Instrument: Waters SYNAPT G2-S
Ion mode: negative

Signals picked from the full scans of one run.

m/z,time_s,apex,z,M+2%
856.504,664,2.7e3,-,-
864.446,664,2.7e3,-,-
868.472,664,2.3e3,-,-
882.501,664,1.9e3,-,-
809.551,664,1.5e3,-,-
724.524,664,1.4e3,-,-
872.451,664,1.4e3,-,-
790.475,664,1.3e3,-,-
901.543,664,1.2e3,-,-
893.575,664,1.2e3,1,-
897.548,664,1.1e3,-,-
896.489,664,1.0e3,-,-
590.445,664,8.8e2,-,-
815.543,664,7.9e2,-,-
830.514,664,7.7e2,-,-
701.532,664,7.6e2,-,-
688.383,664,7.5e2,-,-
751.487,664,7.5e2,-,-
912.483,664,6.6e2,-,-
787.502,664,6.3e2,-,-
870.430,664,6.2e2,-,-
522.391,664,6.0e2,-,-
849.496,664,5.7e2,-,-
863.559,665,4.7e3,1,20
789.525,665,4.5e3,-,-
793.500,665,4.5e3,1,-
917.425,665,3.2e3,-,-
913.578,665,3.0e3,1,23
719.484,665,2.7e3,-,-
899.562,665,2.7e3,-,-
870.533,665,2.6e3,-,-
762.536,665,2.4e3,-,-
844.504,665,2.3e3,-,-
731.521,665,2.3e3,-,-
723.497,665,2.1e3,-,-
474.361,665,1.9e3,1,-
876.562,665,1.8e3,-,-
911.558,665,1.6e3,1,-
610.335,665,1.6e3,-,-
355.321,665,1.5e3,-,-
882.489,665,1.4e3,-,-
846.512,665,1.4e3,-,-
337.311,665,1.3e3,-,-
655.338,665,1.3e3,-,-
638.366,665,1.3e3,-,-
505.276,665,1.2e3,-,-
717.501,665,1.1e3,-,-
781.507,665,1.1e3,-,-
626.366,665,1.0e3,-,-
879.484,665,8.9e2,-,-
506.353,665,8.5e2,-,-
819.571,665,8.4e2,-,-
725.507,665,6.7e2,-,-
578.345,665,6.1e2,-,-
604.459,665,5.3e2,-,-
890.635,666,2.5e3,1,-
888.620,666,1.9e3,1,-
778.515,666,1.6e3,1,61
919.433,666,1.3e3,1,-
481.230,666,1.2e3,-,-
793.542,666,1.2e3,-,-
892.648,666,1.1e3,1,-
824.562,666,9.4e2,-,-
805.500,666,6.6e2,-,-
867.559,666,6.4e2,-,-
548.296,667,4.7e3,1,-
1182.873,667,3.3e3,1,26
983.606,667,2.8e3,-,-
847.541,667,7.3e2,-,-
896.500,669,7.6e2,-,-
847.530,669,6.7e2,-,-
267.116,670,3.1e3,-,-
594.339,670,8.8e2,-,-
251.085,670,7.5e2,-,-
881.608,670,6.2e2,-,-
770.565,672,4.5e3,1,-
842.463,672,4.2e3,-,-
311.295,672,2.8e3,-,-
789.505,672,2.4e3,-,-
829.576,672,2.1e3,-,-
862.431,672,1.8e3,-,-
595.372,672,1.6e3,-,-
538.314,672,1.6e3,-,-
900.568,672,1.5e3,1,-
650.366,672,1.2e3,-,-
777.531,672,9.0e2,-,-
775.596,672,8.2e2,-,-
878.498,672,7.9e2,-,-
873.557,672,7.2e2,-,-
915.410,672,7.1e2,-,-
903.550,672,7.0e2,-,-
690.395,672,5.7e2,-,-
640.291,673,3.3e3,-,-
717.509,673,1.9e3,-,-
725.522,673,1.5e3,-,-
832.581,673,1.5e3,-,-
744.490,673,8.8e2,-,-
773.492,673,5.8e2,-,-
752.526,673,5.8e2,-,-
898.504,673,4.9e2,-,-
832.511,674,3.2e3,-,-
606.249,674,1.7e3,-,-
826.475,674,1.2e3,1,-
688.382,674,8.1e2,-,-
691.453,674,5.0e2,-,-
810.525,675,4.9e3,1,-
789.554,675,4.6e3,-,-
716.522,675,3.7e3,1,-
795.517,675,3.5e3,-,-
867.464,675,2.9e3,-,-
637.328,675,2.4e3,-,-
634.371,675,2.3e3,1,-
551.347,675,2.3e3,-,-
808.550,675,2.2e3,-,-
705.506,675,1.9e3,-,-
785.541,675,1.5e3,-,-
531.293,675,1.4e3,-,-
730.537,675,1.3e3,-,-
863.436,675,1.2e3,-,-
823.562,675,1.2e3,-,-
761.474,675,9.6e2,-,-
902.543,675,9.2e2,-,-
888.449,675,8.9e2,-,-
620.355,675,8.2e2,-,-
880.486,675,7.9e2,-,-
754.501,675,7.2e2,-,-
755.487,675,7.1e2,-,-
846.559,675,6.6e2,-,-
822.561,675,6.3e2,-,-
825.548,675,6.1e2,-,-
879.499,675,5.7e2,-,-
918.546,675,5.2e2,-,-
702.400,675,5.2e2,-,-
761.530,676,4.7e3,-,-
437.267,676,4.6e3,-,-
700.526,676,4.4e3,1,29
451.319,676,4.3e3,-,-
693.469,676,4.0e3,1,-
843.513,676,3.8e3,1,-
801.560,676,3.8e3,-,-
759.516,676,3.6e3,1,-
746.565,676,3.5e3,-,-
731.523,676,3.4e3,-,-
733.500,676,3.4e3,-,-
719.523,676,3.2e3,-,-
724.525,676,3.1e3,1,-
910.551,676,3.0e3,-,-
838.431,676,3.0e3,1,-
832.550,676,2.5e3,1,-
735.516,676,2.4e3,-,-
690.508,676,2.2e3,1,-
661.438,676,2.1e3,1,-
719.465,676,2.0e3,-,-
780.554,676,1.9e3,-,-
776.513,676,1.8e3,-,-
845.584,676,1.8e3,-,-
848.544,676,1.7e3,1,-
800.545,676,1.7e3,-,-
845.526,676,1.6e3,-,-
758.532,676,1.6e3,-,-
895.554,676,1.5e3,-,-
698.510,676,1.5e3,1,-
756.516,676,1.5e3,-,-
459.268,676,1.4e3,-,-
784.548,676,1.4e3,-,-
731.484,676,1.3e3,-,-
564.330,676,1.3e3,-,-
781.496,676,1.2e3,-,-
419.256,676,1.2e3,-,-
890.574,676,1.2e3,-,-
692.495,676,1.0e3,-,-
819.573,676,1.0e3,-,-
728.556,676,1.0e3,-,-
758.496,676,1.0e3,-,-
709.490,676,1.0e3,-,-
734.539,676,1.0e3,-,-
703.492,676,9.5e2,1,-
698.555,676,9.5e2,1,-
798.598,676,9.4e2,-,-
894.492,676,9.2e2,-,-
737.475,676,9.1e2,-,-
726.507,676,8.8e2,-,-
678.479,676,8.7e2,-,-
578.345,676,8.2e2,-,-
816.583,676,8.2e2,-,-
878.553,676,8.1e2,-,-
842.556,676,7.9e2,-,-
871.572,676,7.3e2,1,-
870.489,676,6.5e2,-,-
720.492,677,1.9e3,-,-
505.336,677,1.7e3,-,-
743.485,677,1.7e3,-,-
865.449,677,1.7e3,-,-
775.508,677,1.4e3,-,-
725.507,677,1.0e3,-,-
763.548,677,9.9e2,-,-
847.533,677,8.9e2,-,-
800.465,677,6.7e2,-,-
689.476,677,5.7e2,-,-
598.371,678,4.5e3,-,-
464.291,678,1.2e3,-,-
877.487,678,6.9e2,-,-
467.300,679,2.7e3,-,-
831.572,679,1.8e3,-,-
868.479,679,1.6e3,-,-
840.435,681,7.0e2,-,-
463.288,683,4.0e3,-,-
297.243,683,2.7e3,-,-
776.517,683,1.8e3,-,-
777.524,683,1.6e3,-,-
847.551,683,1.5e3,-,-
724.497,683,1.2e3,-,-
897.553,683,1.1e3,-,-
805.503,683,1.1e3,-,-
715.490,683,1.0e3,-,-
799.541,683,9.6e2,-,-
824.461,683,8.1e2,-,-
682.590,683,8.0e2,-,-
720.468,683,7.9e2,-,-
876.468,683,7.6e2,-,-
679.453,683,7.1e2,-,-
845.476,683,5.9e2,-,-
857.600,683,5.6e2,-,-
363.326,683,5.2e2,-,-
695.465,684,4.2e3,1,-
794.531,684,3.3e3,-,-
724.526,684,2.9e3,-,-
735.515,684,2.9e3,-,-
570.510,684,2.6e3,1,-
691.491,684,2.4e3,-,-
844.519,684,2.0e3,-,-
677.475,684,2.0e3,-,-
727.542,684,2.0e3,1,-
699.496,684,2.0e3,-,-
719.485,684,1.9e3,-,-
734.503,684,1.7e3,-,-
898.557,684,1.7e3,-,-
760.489,684,1.7e3,-,-
761.492,684,1.7e3,-,-
796.577,684,1.7e3,-,-
757.506,684,1.5e3,-,-
673.477,684,1.5e3,1,-
815.579,684,1.5e3,-,-
714.507,684,1.4e3,-,-
728.519,684,1.4e3,-,-
781.554,684,1.3e3,-,-
922.576,684,1.2e3,-,-
720.526,684,1.2e3,-,-
882.508,684,1.2e3,-,-
816.549,684,1.2e3,-,-
702.544,684,1.1e3,-,-
729.507,684,1.1e3,1,-
446.330,684,1.1e3,-,-
815.536,684,1.1e3,-,-
828.501,684,1.0e3,-,-
896.556,684,9.9e2,-,-
846.530,684,9.2e2,-,-
705.469,684,9.1e2,-,-
866.557,684,8.7e2,-,-
759.551,684,8.6e2,-,-
307.194,684,8.4e2,-,-
781.515,684,8.3e2,-,-
702.512,684,8.2e2,-,-
606.376,684,8.0e2,-,-
744.485,684,7.1e2,-,-
782.535,684,6.9e2,-,-
846.590,684,6.7e2,-,-
674.367,684,6.5e2,-,-
852.497,684,6.5e2,-,-
889.625,684,5.5e2,-,-
834.560,684,5.3e2,-,-
921.563,684,5.2e2,-,-
564.239,685,4.4e3,1,-
467.298,685,1.9e3,-,-
768.496,685,1.2e3,-,-
564.330,685,9.2e2,-,-
778.504,685,8.3e2,-,-
844.566,685,7.4e2,-,-
468.310,685,6.2e2,-,-
877.574,685,6.2e2,-,-
280.265,686,4.2e3,-,-
621.436,686,2.3e3,1,-
806.579,686,9.5e2,-,-
757.515,687,5.5e2,-,-
467.310,688,4.6e3,-,-
626.367,688,6.5e2,-,-
868.565,689,5.7e2,-,-
965.425,690,3.2e3,1,-
781.503,690,1.1e3,-,-
806.566,690,1.0e3,-,-
682.589,690,9.0e2,-,-
544.449,690,8.7e2,-,-
775.506,690,8.6e2,-,-
574.497,690,7.6e2,-,-
856.519,690,5.5e2,-,-
842.553,690,5.4e2,-,-
878.554,690,5.1e2,-,-
752.556,691,4.8e3,1,-
751.543,691,4.8e3,-,-
726.542,691,4.1e3,1,-
700.526,691,4.0e3,1,-
793.552,691,3.4e3,-,-
536.372,691,3.4e3,1,-
494.325,691,3.3e3,1,-
731.523,691,2.7e3,1,-
724.526,691,2.6e3,1,-
554.477,691,2.4e3,-,-
584.524,691,2.4e3,1,-
501.280,691,2.4e3,-,-
719.484,691,2.2e3,-,-
894.550,691,2.2e3,1,-
478.293,691,2.1e3,-,-
780.552,691,2.0e3,-,-
697.477,691,2.0e3,1,-
717.505,691,1.9e3,1,-
692.618,691,1.7e3,1,-
525.281,691,1.7e3,-,-
760.507,691,1.7e3,-,-
508.474,691,1.7e3,-,-
761.490,691,1.6e3,-,-
423.287,691,1.5e3,-,-
698.511,691,1.5e3,-,-
452.323,691,1.4e3,-,-
796.577,691,1.4e3,-,-
817.550,691,1.3e3,-,-
784.546,691,1.2e3,-,-
899.569,691,1.2e3,-,-
733.538,691,1.2e3,-,-
694.475,691,1.2e3,-,-
476.278,691,1.2e3,1,-
438.270,691,1.2e3,-,-
632.355,691,1.1e3,-,-
702.396,691,1.1e3,-,-
778.522,691,1.0e3,-,-
538.520,691,1.0e3,-,-
844.494,691,9.8e2,-,-
923.576,691,9.7e2,-,-
713.473,691,9.4e2,-,-
920.561,691,9.2e2,-,-
562.386,691,7.8e2,-,-
508.376,691,7.8e2,-,-
853.505,691,7.8e2,1,-
848.535,691,7.4e2,-,-
700.497,691,7.1e2,-,-
752.518,691,6.5e2,-,-
823.566,691,6.1e2,-,-
751.509,691,6.1e2,-,-
678.479,691,6.1e2,-,-
564.402,691,5.8e2,-,-
117.929,691,5.7e2,-,-
826.490,691,5.6e2,-,-
706.510,691,5.3e2,-,-
828.484,691,5.3e2,-,-
736.486,691,5.2e2,-,-
704.490,691,5.2e2,-,-
605.292,692,2.1e3,-,-
811.530,692,2.0e3,-,-
490.330,692,1.3e3,-,-
779.557,692,5.8e2,-,-
715.507,692,5.1e2,-,-
830.516,692,5.1e2,-,-
827.558,692,4.9e2,-,-
850.559,694,1.0e3,-,-
872.546,694,9.1e2,-,-
775.601,694,6.6e2,-,-
493.295,695,3.7e3,-,-
578.345,695,1.8e3,-,-
559.352,695,1.3e3,1,-
718.530,695,8.5e2,-,-
603.314,695,8.1e2,-,-
491.329,695,7.1e2,-,-
297.243,695,7.0e2,-,-
775.592,695,6.0e2,-,-
566.254,696,2.8e3,1,-
493.335,696,1.0e3,-,-
828.499,696,5.3e2,-,-
891.468,696,5.1e2,-,-
829.586,697,6.9e2,-,-
728.534,697,5.1e2,-,-
810.507,697,5.1e2,-,-
412.289,698,2.3e3,-,-
241.217,698,2.2e3,-,-
888.569,698,1.1e3,-,-
719.530,700,6.9e2,-,-
580.495,701,1.0e3,1,-
783.505,701,9.0e2,-,-
832.563,701,5.7e2,-,-
570.466,702,1.2e3,1,-
821.506,702,6.9e2,1,-
869.479,702,6.0e2,-,-
717.511,702,6.0e2,-,-
826.466,702,4.9e2,-,-
534.489,705,6.4e2,-,-
746.497,705,6.0e2,-,-
690.514,706,6.7e2,1,-
832.599,706,5.5e2,-,-
535.400,707,2.3e3,1,-
789.511,707,1.2e3,-,-
594.249,707,7.9e2,1,-
831.571,707,6.2e2,-,-
